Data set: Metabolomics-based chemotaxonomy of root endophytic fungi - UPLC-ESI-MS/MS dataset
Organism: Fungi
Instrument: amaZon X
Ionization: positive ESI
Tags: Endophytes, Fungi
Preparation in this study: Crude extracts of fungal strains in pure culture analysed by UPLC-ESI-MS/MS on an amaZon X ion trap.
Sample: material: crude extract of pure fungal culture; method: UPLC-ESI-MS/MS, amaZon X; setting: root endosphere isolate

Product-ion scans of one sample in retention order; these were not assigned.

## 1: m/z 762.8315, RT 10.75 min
peakList = [
    (542.1489, 12),
    (602.2110, 12),
    (701.3620, 11),
    (702.4006, 60),
    (703.3088, 24),
    (704.2964, 16),
    (743.3713, 44),
    (744.3651, 100),
    (745.3561, 55),
    (746.3563, 22)
]

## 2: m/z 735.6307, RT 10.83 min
peakList = [
    (453.0887, 28),
    (604.1827, 13),
    (605.2305, 100),
    (606.2600, 40),
    (657.3284, 24),
    (658.2973, 14),
    (675.3531, 54),
    (676.2994, 26),
    (717.3125, 35),
    (718.3802, 28)
]

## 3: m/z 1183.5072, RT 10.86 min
peakList = [
    (539.1613, 14),
    (1086.5535, 26),
    (1087.5747, 13),
    (1102.6320, 19),
    (1104.5750, 29),
    (1146.1843, 19),
    (1146.5829, 100),
    (1147.5143, 51),
    (1164.6152, 66),
    (1165.5598, 56)
]

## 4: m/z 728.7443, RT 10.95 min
peakList = [
    (222.9585, 29),
    (234.0323, 100),
    (235.0767, 21),
    (272.9071, 26),
    (495.0730, 100),
    (496.0459, 40),
    (504.0451, 31),
    (507.1125, 36),
    (710.3713, 31),
    (711.3654, 23)
]

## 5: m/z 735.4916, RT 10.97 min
peakList = [
    (603.2382, 32),
    (604.2217, 100),
    (605.2363, 56),
    (657.2982, 21),
    (674.2538, 21),
    (675.3094, 18),
    (700.3856, 72),
    (716.3923, 26),
    (717.2739, 37),
    (718.3555, 86)
]

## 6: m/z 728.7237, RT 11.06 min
peakList = [
    (234.1804, 25),
    (374.0555, 20),
    (494.1387, 31),
    (508.1678, 37),
    (509.1762, 25),
    (683.5055, 100),
    (684.5339, 55),
    (710.3231, 35),
    (711.3055, 28),
    (712.3968, 22)
]

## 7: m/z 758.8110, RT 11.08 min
peakList = [
    (488.1470, 41),
    (496.1965, 68),
    (600.1783, 44),
    (699.3072, 70),
    (700.1908, 48),
    (727.3539, 43),
    (740.2377, 90),
    (740.9590, 42),
    (741.3045, 100),
    (742.3835, 66)
]

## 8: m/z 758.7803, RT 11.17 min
peakList = [
    (393.8817, 36),
    (510.0852, 35),
    (617.4277, 45),
    (724.2516, 37),
    (727.3821, 100),
    (728.2783, 48),
    (740.3298, 42),
    (741.0588, 59),
    (741.5685, 34),
    (742.4041, 53)
]

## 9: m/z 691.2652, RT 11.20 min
peakList = [
    (451.0721, 45),
    (452.0746, 16),
    (467.0601, 20),
    (621.2694, 12),
    (622.1742, 9),
    (671.4249, 42),
    (672.2994, 42),
    (673.2791, 100),
    (674.2885, 49),
    (675.3591, 11)
]

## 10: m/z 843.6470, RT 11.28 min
peakList = [
    (517.0299, 4),
    (535.0746, 26),
    (536.1139, 10),
    (591.2191, 6),
    (741.3473, 6),
    (759.3524, 100),
    (760.3396, 53),
    (761.3335, 14),
    (808.3781, 6),
    (825.3121, 5)
]

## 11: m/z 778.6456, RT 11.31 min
peakList = [
    (682.3602, 35),
    (683.3359, 24),
    (700.3912, 100),
    (701.3682, 58),
    (718.4546, 28),
    (742.3865, 36),
    (751.3716, 24),
    (759.3989, 23),
    (760.4174, 86),
    (761.4132, 37)
]

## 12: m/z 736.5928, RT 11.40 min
peakList = [
    (495.1212, 7),
    (594.2626, 10),
    (657.3947, 8),
    (675.2881, 7),
    (700.3932, 61),
    (701.3893, 40),
    (717.3996, 36),
    (718.3948, 100),
    (719.3834, 62),
    (720.3214, 8)
]

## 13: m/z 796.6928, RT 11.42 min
peakList = [
    (700.4301, 13),
    (701.3984, 6),
    (718.4328, 100),
    (719.4082, 54),
    (720.4437, 8),
    (736.3926, 6),
    (760.4589, 9),
    (761.3882, 6),
    (778.4326, 30),
    (779.3892, 12)
]

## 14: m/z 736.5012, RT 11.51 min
peakList = [
    (675.3487, 11),
    (685.3383, 42),
    (686.3392, 15),
    (689.3852, 24),
    (690.3381, 11),
    (700.4128, 51),
    (701.3624, 25),
    (717.4143, 77),
    (718.3908, 100),
    (719.4230, 41)
]

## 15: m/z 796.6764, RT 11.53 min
peakList = [
    (673.2747, 32),
    (700.3561, 22),
    (718.4518, 94),
    (719.4234, 72),
    (733.4962, 20),
    (736.4167, 23),
    (764.4621, 25),
    (765.4951, 33),
    (778.4227, 100),
    (779.3665, 53)
]

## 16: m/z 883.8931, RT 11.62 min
peakList = [
    (260.0575, 100),
    (260.9639, 15),
    (262.0829, 46),
    (594.2944, 24),
    (620.2937, 13),
    (664.3014, 74),
    (665.3628, 20),
    (666.2807, 11),
    (864.5360, 14),
    (866.4661, 18)
]

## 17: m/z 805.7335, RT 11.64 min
peakList = [
    (510.1183, 14),
    (585.1841, 6),
    (729.4069, 13),
    (743.4616, 8),
    (744.4199, 10),
    (745.3891, 11),
    (785.4246, 16),
    (786.4456, 13),
    (787.4865, 10),
    (789.3757, 100)
]

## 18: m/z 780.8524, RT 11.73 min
peakList = [
    (684.4646, 10),
    (685.4100, 7),
    (702.4447, 100),
    (703.4037, 48),
    (704.4136, 12),
    (720.3398, 2),
    (744.4155, 7),
    (745.4166, 5),
    (762.4280, 19),
    (763.3984, 9)
]

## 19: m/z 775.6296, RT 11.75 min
peakList = [
    (697.3622, 28),
    (698.3566, 15),
    (699.4077, 3),
    (713.4744, 4),
    (715.3499, 100),
    (716.3436, 54),
    (717.3304, 12),
    (757.4186, 3),
    (758.3329, 2)
]

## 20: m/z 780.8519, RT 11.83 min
peakList = [
    (684.4297, 30),
    (685.4220, 15),
    (702.4599, 100),
    (703.4116, 50),
    (704.3929, 10),
    (721.3802, 11),
    (744.4221, 21),
    (745.4380, 13),
    (762.4125, 35),
    (763.4371, 18)
]

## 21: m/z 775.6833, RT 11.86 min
peakList = [
    (542.1533, 7),
    (543.2366, 3),
    (697.3242, 27),
    (698.3411, 14),
    (699.3851, 6),
    (714.4704, 4),
    (715.3457, 100),
    (716.3451, 44),
    (717.3022, 13),
    (757.4772, 2)
]

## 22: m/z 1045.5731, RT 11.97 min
peakList = [
    (534.2179, 100),
    (535.2841, 24),
    (789.4521, 8),
    (998.4000, 7),
    (1015.5565, 7),
    (1016.6688, 6),
    (1025.5076, 7),
    (1026.5310, 13),
    (1027.3483, 6),
    (1043.6658, 7)
]

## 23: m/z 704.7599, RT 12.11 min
peakList = [
    (218.0730, 50),
    (272.0919, 38),
    (290.0707, 31),
    (414.9785, 100),
    (632.2916, 90),
    (633.2952, 63),
    (635.2921, 36),
    (685.3488, 42),
    (686.2621, 77),
    (687.3730, 31)
]

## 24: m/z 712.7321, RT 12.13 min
peakList = [
    (218.0797, 51),
    (223.0467, 24),
    (272.9695, 19),
    (477.0516, 25),
    (488.1729, 15),
    (495.0540, 100),
    (496.0736, 22),
    (656.3109, 21),
    (667.4547, 17),
    (694.3672, 18)
]

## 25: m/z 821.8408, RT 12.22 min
peakList = [
    (539.2781, 4),
    (604.1679, 4),
    (703.2744, 4),
    (788.3459, 29),
    (789.5134, 8),
    (790.3699, 4),
    (802.4697, 4),
    (803.3639, 100),
    (804.3646, 60),
    (805.3488, 18)
]

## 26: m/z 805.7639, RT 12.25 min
peakList = [
    (448.1037, 4),
    (727.3986, 25),
    (728.3143, 14),
    (729.3550, 4),
    (744.4705, 10),
    (745.3801, 100),
    (746.3571, 60),
    (747.4069, 20),
    (787.3713, 4),
    (788.3867, 10)
]

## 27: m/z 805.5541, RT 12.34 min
peakList = [
    (420.1035, 16),
    (448.1227, 100),
    (449.1080, 41),
    (646.2324, 11),
    (721.3459, 11),
    (743.4461, 72),
    (744.4424, 29),
    (745.3898, 50),
    (746.3798, 24),
    (788.4122, 20)
]

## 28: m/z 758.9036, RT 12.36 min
peakList = [
    (502.1585, 45),
    (524.1459, 70),
    (700.4948, 50),
    (728.2964, 44),
    (739.3747, 92),
    (740.3015, 100),
    (740.6737, 45),
    (741.3245, 44),
    (741.5099, 58),
    (742.2277, 42)
]

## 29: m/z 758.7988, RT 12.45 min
peakList = [
    (475.9940, 61),
    (504.0926, 58),
    (524.1216, 60),
    (700.2912, 55),
    (714.8657, 46),
    (715.3367, 47),
    (716.3249, 55),
    (740.3913, 100),
    (741.4992, 43),
    (742.4221, 44)
]

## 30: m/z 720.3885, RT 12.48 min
peakList = [
    (682.5087, 6),
    (683.5206, 3),
    (684.4323, 96),
    (685.3918, 52),
    (702.4482, 100),
    (703.3796, 56)
]
